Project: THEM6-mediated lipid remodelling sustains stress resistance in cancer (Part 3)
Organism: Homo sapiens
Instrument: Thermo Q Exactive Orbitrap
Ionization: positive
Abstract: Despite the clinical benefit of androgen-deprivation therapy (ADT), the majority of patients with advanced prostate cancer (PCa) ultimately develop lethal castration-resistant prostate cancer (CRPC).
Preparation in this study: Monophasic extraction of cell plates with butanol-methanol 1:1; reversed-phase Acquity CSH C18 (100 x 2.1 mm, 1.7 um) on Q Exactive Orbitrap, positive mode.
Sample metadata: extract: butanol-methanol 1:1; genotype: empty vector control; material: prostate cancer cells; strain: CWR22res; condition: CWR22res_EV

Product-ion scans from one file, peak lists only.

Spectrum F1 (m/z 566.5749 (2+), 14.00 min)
Strong, >25%: 566.5741
Medium, 5-25%: 361.6791,340.3191,312.2882,268.2983,266.2470,103.2527,83.8849,79.3602

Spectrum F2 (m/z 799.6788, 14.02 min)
Strong, >25%: 799.6721
Medium, 5-25%: 429.9495,393.0938,378.1060,358.2522,358.0447,334.7248,306.1890,200.8360,74.0588

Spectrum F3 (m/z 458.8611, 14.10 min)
Strong, >25%: 262.9058,164.9296
Medium, 5-25%: 244.8951
Weak, <5%: 270.7532,191.8681

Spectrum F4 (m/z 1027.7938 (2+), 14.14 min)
Strong, >25%: 429.0862,371.1000,359.0280,357.0681,356.0696,355.0697,299.0605,285.0092
Medium, 5-25%: 1216.1989,872.9822,430.0869,415.0401,361.0268,360.0277,358.0665,341.0175,315.2843,301.0632,283.1610,281.0473,225.0420,224.5904,223.0624,149.0443,145.7941

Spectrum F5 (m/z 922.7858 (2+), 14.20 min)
Strong, >25%: 577.5170
Medium, 5-25%: 1413.5449,1342.1693,828.7379,649.5248,623.5063,198.4522,171.4048,140.8655

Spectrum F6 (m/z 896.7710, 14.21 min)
Strong, >25%: 623.4962,551.5045
Medium, 5-25%: 676.6302,426.2118,293.2288,95.0853,73.9826

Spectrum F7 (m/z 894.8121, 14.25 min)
Strong, >25%: 577.5165,502.8196
Medium, 5-25%: 792.8058,665.4825,613.2125,499.0470,410.1005,404.8474,358.2960,307.8309,304.1584,290.2277,209.1372,195.1166,186.1384,75.8903

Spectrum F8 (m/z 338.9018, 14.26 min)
Strong, >25%: 142.9476

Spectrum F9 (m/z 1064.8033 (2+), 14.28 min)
Strong, >25%: 429.0869,359.0282,356.0707,355.0683,299.0614
Medium, 5-25%: 725.3472,566.5281,518.6175,445.1216,371.1009,361.0277,357.0688,300.0627,291.4501,285.0085,193.7741,170.6776,170.3966,159.8559

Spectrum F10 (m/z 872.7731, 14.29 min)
Strong, >25%: 615.7146,573.4831,549.4839,509.8918,382.8637,339.2878,248.7752,204.2347,141.1263
Medium, 5-25%: 262.2872,141.0767,108.0894,98.0671

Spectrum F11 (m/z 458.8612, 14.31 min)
Strong, >25%: 262.9059,164.9296
Medium, 5-25%: 244.8952

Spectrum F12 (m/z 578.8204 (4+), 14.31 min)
Strong, >25%: 382.8647
Medium, 5-25%: 1665.9056,1654.9833,1159.6173,1088.7015,554.0760,387.1225,364.8573,284.8878,284.2155

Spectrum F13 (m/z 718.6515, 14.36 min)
Strong, >25%: 660.3058,384.3592,257.2752,62.0054

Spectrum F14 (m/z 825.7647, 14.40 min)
Strong, >25%: 580.5270,579.5209,578.5177,552.4944,551.4913,550.4893,526.4743,525.4808,524.4712
Medium, 5-25%: 525.5588,323.9998,225.2638,119.0454

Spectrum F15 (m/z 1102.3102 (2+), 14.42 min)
Strong, >25%: 371.0991,359.0280,357.0664,356.0706,355.0677,299.0614,285.0082
Medium, 5-25%: 1335.2883,1262.8496,834.7338,726.2051,513.9308,429.0868,427.2134,372.6107,360.0251,300.0624,298.2885,289.2635,223.0628,164.5002

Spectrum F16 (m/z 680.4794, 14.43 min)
Strong, >25%: 663.4468,607.3865,551.3246
Medium, 5-25%: 579.8677,200.0155,65.9535

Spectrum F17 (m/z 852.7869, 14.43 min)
Strong, >25%: 680.7111,621.0020,579.5188,552.4926,377.9961,346.9119,298.6727,255.2416,152.8940,135.1167,124.8314,114.9593

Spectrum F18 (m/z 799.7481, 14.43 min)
Strong, >25%: 667.8375,586.7877,554.5069,553.5065,526.4772,525.4762,524.4767,445.6808,397.4281,296.1646,56.0576

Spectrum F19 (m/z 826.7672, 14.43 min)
Strong, >25%: 606.1527,551.4902,360.9368,327.1379,173.2219

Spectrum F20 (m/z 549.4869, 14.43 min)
Strong, >25%: 468.6972,364.1741,340.3653,226.9044,139.9766,74.9062

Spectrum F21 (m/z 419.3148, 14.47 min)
Strong, >25%: 149.0230,85.1010,71.0855
Medium, 5-25%: 57.0700

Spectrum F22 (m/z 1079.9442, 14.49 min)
Strong, >25%: 184.0726
Medium, 5-25%: 454.4948,213.6036,212.6185,152.2038,138.5363,109.4088,99.0306,98.5483,86.1338

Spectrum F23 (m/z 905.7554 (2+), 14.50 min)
Strong, >25%: 905.7563
Medium, 5-25%: 747.7094,170.4717,156.1270,140.6473,130.0874

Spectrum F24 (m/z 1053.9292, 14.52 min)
Strong, >25%: 184.0728
Medium, 5-25%: 527.3369,472.5767,253.9307,208.1898,151.9512,146.8850

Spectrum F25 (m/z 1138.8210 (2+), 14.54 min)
Strong, >25%: 429.0866,359.0287,357.0696,356.0714,355.0691,299.0622,285.0094
Medium, 5-25%: 2127.5930,1478.0293,992.5358,724.2403,662.0617,474.7169,432.8690,371.0996,271.6258,246.4037,199.9768,196.7754,181.3386,159.0589

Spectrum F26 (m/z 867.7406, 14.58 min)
Strong, >25%: 867.7465
Medium, 5-25%: 405.2477,380.3225,195.7656,169.8571,131.1247,119.0741,116.1551,87.0372

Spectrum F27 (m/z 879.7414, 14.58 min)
Strong, >25%: 879.7322,460.8326,116.1029,114.1191,104.8726,94.8694

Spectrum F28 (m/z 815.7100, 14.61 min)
Strong, >25%: 815.7047,637.2805,537.6180,349.2780,337.6537,247.2823,213.9444

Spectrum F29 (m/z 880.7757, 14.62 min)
Strong, >25%: 623.5001
Medium, 5-25%: 454.8874,437.1682,361.1114,217.1079,90.0556

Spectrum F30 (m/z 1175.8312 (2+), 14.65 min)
Strong, >25%: 2007.3378,1303.6453,359.0294,356.0697,355.0685
Medium, 5-25%: 1535.2968,1524.3901,843.1214,726.1084,626.1177,451.2403,431.0903,430.0858,371.1050,368.2510,323.1493,299.0599,275.3928,203.7768,164.4933

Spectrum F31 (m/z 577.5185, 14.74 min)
Strong, >25%: 577.5197,468.9897,441.1141,336.1501,290.9017,114.9268,66.0308,51.8969

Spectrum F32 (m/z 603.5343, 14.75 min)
Strong, >25%: 375.6318,246.9685,121.2046,58.4800,50.6674

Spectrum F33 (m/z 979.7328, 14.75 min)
Strong, >25%: 881.7579
Medium, 5-25%: 942.3176,809.1723,517.4262,242.8479,192.9210,161.0580

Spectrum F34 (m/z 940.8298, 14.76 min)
Strong, >25%: 806.3798,760.7604,641.5377,536.6627,349.9465,226.2788,210.0861,97.8908

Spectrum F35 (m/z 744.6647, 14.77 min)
Strong, >25%: 369.3481,91.2919
Medium, 5-25%: 145.8824,122.4107,115.6758,67.4259,58.9155

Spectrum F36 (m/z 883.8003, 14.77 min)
Strong, >25%: 799.4766,626.5196,610.8699,601.5013,586.4373,536.2114,414.1313,288.3145,126.1297,82.0739

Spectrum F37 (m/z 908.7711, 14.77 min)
Strong, >25%: 908.7738
Medium, 5-25%: 835.1989,815.2897,651.5267,625.5143,210.9755,120.0066,74.0963

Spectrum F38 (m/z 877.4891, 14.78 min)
Strong, >25%: 604.5364,578.5208,577.5172
Medium, 5-25%: 603.5328,265.2520
Weak, <5%: 95.0852

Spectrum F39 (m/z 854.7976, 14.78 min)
Strong, >25%: 581.5350,580.5231,579.5266,555.5097,554.5079,553.5059,552.5062
Medium, 5-25%: 578.5225,336.9351,182.8440,131.0430,65.9505

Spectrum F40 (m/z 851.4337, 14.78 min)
Strong, >25%: 578.5207,577.5170,552.5053,551.5020
Medium, 5-25%: 550.4908,239.2359
Weak, <5%: 95.0851,83.0852

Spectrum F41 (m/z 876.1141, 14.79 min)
Strong, >25%: 603.5329,577.5173
Medium, 5-25%: 265.2513

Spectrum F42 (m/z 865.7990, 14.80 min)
Strong, >25%: 782.4034,765.4962,592.5358,578.5182,566.5199,565.5172,471.7255,286.2689,284.2566,267.3215,265.8943,258.8118
Medium, 5-25%: 67.9558

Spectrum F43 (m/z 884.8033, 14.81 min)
Strong, >25%: 701.8785,601.5135,537.5204,295.2399,174.9934,85.1007

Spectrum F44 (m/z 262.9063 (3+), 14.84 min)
Strong, >25%: 164.9294
Medium, 5-25%: 262.9063,244.8957,142.9475

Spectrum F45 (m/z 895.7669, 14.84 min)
Strong, >25%: 895.7746
Medium, 5-25%: 583.5530,530.7586,443.9148,70.9431

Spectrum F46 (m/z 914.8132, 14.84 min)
Strong, >25%: 306.4596,225.2162,191.9098,124.5281,91.2938,90.2084,81.4808,70.3977,70.0496,67.4752

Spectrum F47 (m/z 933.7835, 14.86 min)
Strong, >25%: 933.7791,699.3875,460.8253,289.9897,217.8323,88.9752

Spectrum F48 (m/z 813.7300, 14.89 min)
Strong, >25%: 813.7354
Medium, 5-25%: 368.7945,166.5592,162.1965,95.3131,82.6275,77.6532,67.2568,63.2104,59.4748

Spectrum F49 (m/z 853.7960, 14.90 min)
Strong, >25%: 599.2403,580.5306,579.5197,553.5060,137.0245
Medium, 5-25%: 139.9236,67.9881

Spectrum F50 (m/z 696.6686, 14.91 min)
Strong, >25%: 483.6031,333.0294,294.8293,172.4183,91.2925,83.5314,71.2371,61.7802,57.1234,54.3711

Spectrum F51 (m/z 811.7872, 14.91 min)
Strong, >25%: 312.7669,227.9881,141.1606,79.9236,74.0046
